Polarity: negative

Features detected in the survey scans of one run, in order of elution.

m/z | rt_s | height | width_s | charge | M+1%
115.919 | 362 | 1.2e1 | 5 | - | -
178.847 | 363 | 1.3e1 | 16 | - | -
143.900 | 365 | 1.8e1 | 18 | - | -
183.015 | 365 | 6.1e0 | 9 | - | -
177.888 | 365 | 4.1e0 | 8 | - | -
401.812 | 366 | 1.4e1 | 14 | - | -
457.804 | 369 | 5.1e0 | 13 | - | -
190.888 | 370 | 1.2e1 | 20 | - | -
178.842 | 370 | 9.8e0 | 10 | - | -
306.083 | 370 | 6.1e0 | 13 | - | -
841.263 | 372 | 1.8e1 | 5 | - | -
145.900 | 372 | 1.6e1 | 32 | - | -
819.321 | 372 | 1.2e1 | 10 | - | -
117.935 | 372 | 5.1e0 | 10 | - | -
137.009 | 373 | 1.6e1 | 9 | - | -
148.899 | 373 | 9.6e0 | 11 | - | -
303.785 | 373 | 8.1e0 | 9 | - | -
304.793 | 374 | 1.7e1 | 10 | - | -
306.782 | 374 | 1.3e1 | 11 | - | -
220.829 | 374 | 6.1e0 | 13 | - | -
242.861 | 375 | 1.0e1 | 8 | - | -
187.895 | 375 | 5.1e0 | 7 | - | -
246.857 | 376 | 1.1e1 | 8 | - | -
243.859 | 376 | 5.1e0 | 6 | - | -
835.333 | 376 | 3.0e0 | 8 | - | -
154.950 | 377 | 7.1e0 | 10 | - | -
592.154 | 378 | 9.1e0 | 6 | - | -
118.929 | 378 | 4.1e0 | 7 | - | -
250.945 | 379 | 1.7e1 | 21 | - | -
115.921 | 379 | 1.6e1 | 26 | - | -
833.341 | 379 | 8.1e0 | 8 | - | -
146.943 | 381 | 8.1e0 | 15 | - | -
140.902 | 382 | 1.6e1 | 17 | - | -
302.780 | 382 | 1.1e1 | 7 | - | -
117.927 | 382 | 9.6e0 | 8 | - | -
352.864 | 382 | 6.9e0 | 13 | - | -
326.918 | 382 | 3.0e0 | 7 | - | -
247.937 | 383 | 9.1e0 | 9 | - | -
184.895 | 383 | 7.9e0 | 6 | - | -
244.860 | 384 | 1.0e1 | 14 | - | -
246.866 | 385 | 8.1e0 | 6 | - | -
496.723 | 386 | 9.6e0 | 9 | - | -
136.895 | 388 | 6.4e0 | 6 | - | -
102.947 | 389 | 1.2e1 | 8 | - | -
137.013 | 389 | 1.0e1 | 12 | - | -
218.835 | 389 | 5.1e0 | 5 | - | -
302.796 | 390 | 1.5e1 | 12 | - | -
101.964 | 390 | 6.1e0 | 7 | - | -
117.933 | 391 | 7.1e0 | 6 | - | -
189.883 | 391 | 5.7e0 | 6 | - | -
176.852 | 392 | 1.6e1 | 20 | - | -
178.845 | 392 | 1.5e1 | 22 | - | -
174.867 | 393 | 1.2e1 | 8 | - | -
112.986 | 393 | 7.1e0 | 8 | - | -
100.936 | 395 | 9.4e0 | 15 | - | -
184.891 | 395 | 6.6e0 | 13 | - | -
245.817 | 396 | 5.1e0 | 9 | - | -
305.786 | 398 | 8.2e0 | 11 | - | -
392.819 | 399 | 4.1e0 | 10 | - | -
102.947 | 400 | 1.3e1 | 7 | - | -
304.788 | 400 | 1.2e1 | 6 | - | -
344.857 | 400 | 8.8e0 | 9 | - | -
163.893 | 400 | 8.1e0 | 8 | - | -
115.919 | 401 | 1.2e1 | 11 | - | -
498.755 | 401 | 3.0e0 | 8 | - | -
248.940 | 402 | 1.6e1 | 11 | - | -
176.847 | 403 | 1.4e1 | 11 | - | -
137.009 | 403 | 1.0e1 | 7 | - | -
142.900 | 404 | 1.7e1 | 12 | - | -
250.945 | 404 | 1.5e1 | 16 | - | -
219.827 | 405 | 7.1e0 | 7 | - | -
148.901 | 406 | 1.3e1 | 24 | - | -
104.929 | 406 | 5.1e0 | 20 | - | -
216.836 | 408 | 8.1e0 | 12 | - | -
200.894 | 409 | 1.3e1 | 22 | - | -
240.869 | 409 | 1.1e1 | 8 | - | -
856.311 | 409 | 6.3e0 | 11 | - | -
322.761 | 410 | 6.1e0 | 6 | - | -
429.809 | 411 | 6.1e0 | 10 | - | -
388.794 | 411 | 4.1e0 | 9 | - | -
117.929 | 413 | 9.1e0 | 4 | - | -
100.932 | 413 | 8.9e0 | 19 | - | -
243.864 | 413 | 8.1e0 | 8 | - | -
101.967 | 414 | 8.1e0 | 20 | - | -
104.934 | 414 | 4.1e0 | 8 | - | -
146.939 | 416 | 7.1e0 | 5 | - | -
176.848 | 417 | 1.4e1 | 10 | - | -
222.866 | 418 | 4.1e0 | 13 | - | -
140.900 | 419 | 1.8e1 | 27 | - | -
260.821 | 419 | 8.1e0 | 7 | - | -
308.783 | 420 | 1.1e1 | 12 | - | -
117.927 | 420 | 9.1e0 | 11 | - | -
174.867 | 421 | 1.1e1 | 9 | - | -
405.738 | 421 | 5.1e0 | 8 | - | -
143.897 | 422 | 1.8e1 | 18 | - | -
246.861 | 422 | 1.0e1 | 10 | - | -
298.799 | 422 | 5.7e0 | 7 | - | -
103.922 | 423 | 9.1e0 | 4 | - | -
340.859 | 423 | 4.1e0 | 9 | - | -
186.888 | 424 | 6.1e0 | 9 | - | -
